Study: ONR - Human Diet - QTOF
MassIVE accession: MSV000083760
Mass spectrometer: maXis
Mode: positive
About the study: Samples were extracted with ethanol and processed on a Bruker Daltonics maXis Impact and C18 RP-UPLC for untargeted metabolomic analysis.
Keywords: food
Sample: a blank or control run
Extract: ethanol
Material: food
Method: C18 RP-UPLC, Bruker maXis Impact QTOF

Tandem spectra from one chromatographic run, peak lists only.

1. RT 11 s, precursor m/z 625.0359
477.990 4
540.006 11
558.017 4
622.029 100
623.031 17

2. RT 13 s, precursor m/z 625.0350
477.989 4
540.006 12
558.016 4
622.029 100
623.032 18

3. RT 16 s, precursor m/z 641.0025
135.002 44
582.014 40
602.020 100

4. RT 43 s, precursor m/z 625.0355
477.990 5
540.006 12
558.016 4
622.029 100
623.032 16

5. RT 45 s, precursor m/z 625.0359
477.990 4
540.007 11
558.018 4
622.029 100
623.032 17

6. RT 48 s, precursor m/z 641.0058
135.006 31
602.022 100

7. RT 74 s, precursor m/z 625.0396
477.991 4
540.006 11
558.017 4
622.029 100
623.032 17

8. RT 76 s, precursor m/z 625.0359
477.989 4
540.006 11
558.017 3
622.029 100
623.032 17

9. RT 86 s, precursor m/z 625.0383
477.989 5
540.006 11
558.017 4
622.028 100
623.031 17

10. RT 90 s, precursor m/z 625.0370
477.989 5
540.006 12
558.017 4
622.029 100
623.031 18

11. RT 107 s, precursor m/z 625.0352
477.990 5
540.006 11
558.016 3
622.029 100
623.032 18

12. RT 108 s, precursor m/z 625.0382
477.990 5
540.006 12
558.018 4
622.029 100
623.032 17

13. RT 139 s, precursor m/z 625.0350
477.990 5
540.007 11
558.017 4
622.029 100
623.032 17

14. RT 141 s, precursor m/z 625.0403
477.988 4
540.006 11
558.017 4
622.029 100
623.031 18

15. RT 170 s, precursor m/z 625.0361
477.989 4
540.006 11
558.018 4
622.028 100
623.032 18

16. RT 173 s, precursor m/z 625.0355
477.989 4
540.006 12
558.018 3
622.029 100
623.032 17

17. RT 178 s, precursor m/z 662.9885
475.994 4
540.005 11
602.039 5
622.028 100
623.033 10

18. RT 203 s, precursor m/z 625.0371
477.989 4
540.006 12
558.017 4
622.029 100
623.031 17

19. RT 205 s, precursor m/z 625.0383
477.989 4
540.006 11
558.017 4
622.028 100
623.031 18

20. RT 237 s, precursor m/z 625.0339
477.988 4
540.006 11
558.016 4
622.028 100
623.031 17

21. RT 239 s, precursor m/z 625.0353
477.990 5
540.006 12
558.019 3
622.029 100
623.032 18

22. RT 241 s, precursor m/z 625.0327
477.989 4
540.005 11
558.018 4
622.029 100
623.031 18

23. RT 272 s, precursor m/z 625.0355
477.989 4
540.006 12
558.017 4
622.029 100
623.032 18

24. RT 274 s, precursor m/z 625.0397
477.990 4
540.006 12
558.018 3
622.029 100
623.032 17

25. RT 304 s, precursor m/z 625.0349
477.989 4
540.006 11
558.016 4
622.028 100
623.031 18

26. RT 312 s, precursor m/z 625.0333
477.990 4
540.006 11
558.017 3
622.029 100
623.031 18

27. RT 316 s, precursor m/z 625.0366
477.990 4
540.006 11
558.016 3
622.029 100
623.032 18

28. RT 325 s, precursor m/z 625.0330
477.990 4
540.006 11
558.017 4
622.029 100
623.031 18

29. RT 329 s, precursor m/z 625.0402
477.990 4
540.006 12
558.018 4
622.029 100
623.032 17

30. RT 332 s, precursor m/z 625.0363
477.989 4
540.007 11
558.017 3
622.029 100
623.032 18

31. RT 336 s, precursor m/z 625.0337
477.989 4
540.006 12
558.016 4
622.029 100
623.032 18

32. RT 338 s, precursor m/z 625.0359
477.990 4
540.007 10
558.016 3
622.029 100
623.032 17

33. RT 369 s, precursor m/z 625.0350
477.989 5
540.006 11
558.016 3
622.029 100
623.032 17

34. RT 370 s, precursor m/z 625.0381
477.989 4
540.006 10
558.017 3
622.029 100
623.032 18

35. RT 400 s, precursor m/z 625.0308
477.990 4
540.006 11
558.017 3
622.029 100
623.031 17

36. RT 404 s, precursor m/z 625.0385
477.989 4
540.006 11
558.017 4
622.029 100
623.032 17

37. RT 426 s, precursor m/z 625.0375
477.990 5
540.005 12
558.018 4
622.028 100
623.031 17

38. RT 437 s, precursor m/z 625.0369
477.990 4
540.006 10
558.017 3
622.029 100
623.032 17

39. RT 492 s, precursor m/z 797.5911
146.983 9
184.074 100
185.074 10
195.000 4
196.074 17
387.287 4
504.345 7
599.497 4
603.531 5
625.523 5
653.544 4
749.504 9

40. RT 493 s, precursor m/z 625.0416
477.989 4
540.006 12
558.017 4
622.029 100
623.032 18

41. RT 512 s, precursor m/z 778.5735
86.096 8
146.981 69
184.073 100
387.290 11
388.291 4
575.507 14
576.510 8
577.517 8
578.521 3
597.485 35
598.490 12
599.501 12
600.503 4
721.480 34
722.486 12
723.494 16
724.496 4

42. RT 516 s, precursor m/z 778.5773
86.097 12
95.086 5
124.998 5
146.982 70
184.073 100
387.289 14
388.290 5
575.507 17
576.515 6
577.518 12
597.484 35
598.491 19
599.502 20
600.507 6
721.477 30
722.486 14
723.489 14
724.498 8

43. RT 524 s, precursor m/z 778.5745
86.098 9
109.101 4
146.982 75
184.073 100
387.289 17
388.298 4
465.244 4
570.521 3
575.507 13
577.517 13
597.485 33
598.487 14
599.501 26
600.502 5
721.481 29
722.481 8
723.492 17
724.491 3

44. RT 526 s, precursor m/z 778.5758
86.097 6
125.001 4
146.981 55
184.073 100
387.290 13
388.298 3
389.300 4
575.503 13
576.506 6
577.519 9
578.521 4
597.487 31
598.487 11
599.502 14
721.480 25
722.477 13
723.489 12
724.496 3

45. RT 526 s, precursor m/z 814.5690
146.981 20
184.073 100
185.079 8
341.304 15
504.348 9
505.353 9
570.514 10
627.538 39
628.536 26
629.543 8
694.516 16
753.589 15
754.594 11
755.495 22
756.498 10
810.590 9
811.605 7
814.577 22

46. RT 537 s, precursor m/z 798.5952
125.000 3
146.982 11
184.073 100
185.074 8
195.005 5
196.073 20
625.524 4
749.514 3
796.582 6
798.599 3

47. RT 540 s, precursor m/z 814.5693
146.981 22
184.073 100
185.079 11
203.180 6
341.305 12
504.342 8
570.527 6
627.534 52
628.543 22
694.518 12
695.523 5
752.509 5
753.584 9
754.590 6
755.514 15
756.504 7
811.595 10
814.571 12

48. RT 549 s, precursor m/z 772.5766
146.981 8
184.073 100
185.077 11
186.078 4
195.004 8
196.073 14
264.274 4
341.307 12
570.522 6
601.527 7
602.518 4
629.549 62
630.554 27
631.558 11
632.571 8
769.501 4
769.562 7
772.573 9

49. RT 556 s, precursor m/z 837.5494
146.982 15
184.073 45
207.997 16
575.504 20
576.511 10
577.520 100
578.525 40
579.526 9
651.539 22
652.539 10
653.550 33
654.550 15
721.463 8
723.489 13
780.552 19
781.547 7
782.571 18
783.564 7

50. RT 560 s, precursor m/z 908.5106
104.105 6
146.983 5
283.020 10
286.991 17
303.984 6
305.982 100
306.982 15
603.531 6
749.510 4
780.543 4
782.584 11
808.589 8
906.502 9
908.513 47

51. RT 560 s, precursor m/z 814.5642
86.097 3
124.999 4
146.980 5
184.073 100
185.077 5
341.305 12
504.344 5
627.533 29
628.536 13
755.500 4
811.603 4
812.608 5
814.565 4

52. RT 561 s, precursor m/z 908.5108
184.074 10
283.021 14
286.993 25
303.986 8
305.980 100
306.981 26
504.341 4
603.532 4
625.273 4
721.473 6
723.501 4
769.552 5
782.564 5
808.573 7
905.506 5
906.499 8
908.508 38

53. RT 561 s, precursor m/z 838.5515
95.085 8
97.101 9
146.983 22
184.073 56
265.254 9
575.505 19
576.506 11
577.518 100
578.523 34
579.529 10
651.536 23
652.537 10
653.551 47
654.555 22
723.489 11
780.549 15
781.552 9
782.569 11

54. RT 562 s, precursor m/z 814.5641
146.981 6
184.073 100
185.076 7
341.306 11
504.342 4
627.533 27
628.535 13
629.542 5
694.520 3
811.595 5
812.613 5

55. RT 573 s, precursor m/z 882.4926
104.108 3
184.072 6
283.020 100
283.999 5
286.992 6
305.981 48
306.984 8
307.976 4
504.345 6
603.533 22
604.547 3
625.522 7
727.873 3
880.482 7
882.492 12

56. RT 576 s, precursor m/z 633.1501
223.065 6
224.063 3
225.054 2
226.052 2
267.003 3
268.998 2
281.050 3
283.050 2
285.008 3
287.004 2
299.061 3
301.060 3
355.071 7
356.068 4
357.066 8
358.067 3
373.097 2
633.150 100

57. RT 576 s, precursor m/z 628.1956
149.045 11
207.029 14
223.065 52
224.066 15
225.046 15
267.000 27
281.051 27
282.054 12
285.012 29
286.012 12
299.064 36
341.015 18
355.069 100
356.072 45
357.071 26
359.029 13
371.100 17
625.040 12

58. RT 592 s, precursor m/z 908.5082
104.110 5
184.073 10
283.019 69
284.018 8
286.991 7
303.985 4
305.981 100
306.980 24
307.983 8
341.310 5
627.537 13
628.544 10
629.547 4
649.517 19
650.515 8
653.542 4
906.492 8
908.510 58

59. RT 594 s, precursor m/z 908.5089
184.073 7
265.003 4
283.020 80
284.023 4
286.992 8
303.984 8
305.981 100
306.982 17
307.984 5
341.300 4
603.538 4
627.530 11
628.544 6
649.516 14
650.521 8
651.537 4
906.509 5
908.509 44

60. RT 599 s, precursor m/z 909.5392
104.106 5
184.074 13
283.019 100
284.026 8
286.991 8
303.988 3
305.981 97
306.983 17
341.306 6
443.250 4
627.529 12
628.533 7
649.522 15
650.520 11
907.526 14
909.544 46

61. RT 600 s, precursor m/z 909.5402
184.075 6
283.019 100
284.022 7
286.989 7
303.987 6
305.982 73
306.982 19
307.979 6
341.303 4
603.527 5
627.535 13
628.539 6
649.517 13
650.519 8
651.519 5
906.511 3
907.523 9
909.538 35

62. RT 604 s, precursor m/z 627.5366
119.086 5
145.104 5
181.084 6
184.890 8
233.155 6
341.304 8
342.305 8
371.962 5
477.996 13
541.017 10
542.006 13
543.009 7
560.015 11
624.032 100
625.034 20
625.375 6
627.533 27

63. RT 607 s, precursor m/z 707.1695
184.073 46
223.064 5
267.001 5
281.055 4
301.060 5
339.290 15
340.296 25
341.015 7
341.292 7
343.015 6
355.071 6
356.070 6
357.066 12
365.268 9
563.536 23
564.548 10
565.545 6
707.166 100

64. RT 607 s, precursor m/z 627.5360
119.085 5
190.899 6
203.181 8
289.948 5
331.952 5
341.304 20
355.070 9
478.002 6
480.008 5
542.009 22
561.019 5
622.034 5
624.030 100
625.043 25
625.307 5
627.540 23

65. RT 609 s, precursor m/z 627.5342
105.070 3
123.118 4
133.104 4
207.101 3
341.301 8
342.307 7
457.990 5
477.995 4
542.006 6
560.023 4
624.032 100
624.630 3
625.033 21
625.305 4
625.398 4
627.538 11

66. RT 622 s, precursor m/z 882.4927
104.107 3
184.073 4
203.179 4
267.271 3
283.018 34
303.987 6
305.981 100
306.981 18
307.983 6
341.304 26
603.527 10
604.538 3
627.535 50
628.535 6
880.498 4
882.492 47

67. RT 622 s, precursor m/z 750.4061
146.983 4
184.072 34
185.077 5
186.081 4
339.288 4
361.274 3
363.294 6
391.318 4
606.558 4
709.381 100
710.382 39
711.381 54
712.376 17
747.585 3

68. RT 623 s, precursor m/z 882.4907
104.108 4
184.073 7
203.180 5
267.270 3
283.019 31
303.982 6
305.981 100
306.982 21
341.306 20
603.540 5
627.533 38
628.542 8
880.493 4
882.495 41

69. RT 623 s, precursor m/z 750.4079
146.983 5
184.073 32
185.075 6
313.273 3
339.289 4
363.290 10
391.319 6
570.520 5
606.550 3
693.348 4
709.379 100
710.383 51
711.381 52
712.381 17

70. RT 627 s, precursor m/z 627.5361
81.070 5
123.041 4
203.179 5
341.302 12
415.980 4
479.988 4
542.008 15
543.012 6
560.017 4
623.027 4
624.032 100
624.982 4
625.033 18
625.316 7
625.382 6
625.530 5
626.020 4
627.537 12

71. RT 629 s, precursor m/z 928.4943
184.073 100
185.075 5
286.995 6
305.982 19
306.980 5
505.355 3
599.493 6
723.492 4
756.536 3
757.545 3
760.581 36
761.585 18
762.592 6
782.572 14
783.568 6
784.595 3
882.490 8
883.497 3

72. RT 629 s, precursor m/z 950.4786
146.981 15
184.074 12
305.985 11
405.907 5
577.516 7
599.502 17
600.508 14
627.531 8
723.497 28
724.499 12
725.497 5
782.479 4
782.564 100
783.573 37
784.573 12
786.586 5
808.583 10

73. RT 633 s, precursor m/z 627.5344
164.079 4
237.109 9
265.103 4
341.303 9
477.999 5
478.993 5
479.990 4
542.012 12
624.034 100
625.039 27
625.321 4
625.386 7
627.542 14

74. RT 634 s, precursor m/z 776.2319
146.981 8
184.073 61
223.064 30
266.998 17
281.053 26
282.049 9
285.010 15
299.063 25
341.018 21
355.070 100
356.070 35
357.067 20
359.029 24
371.101 27
372.104 14
429.089 23
430.089 9
445.119 10
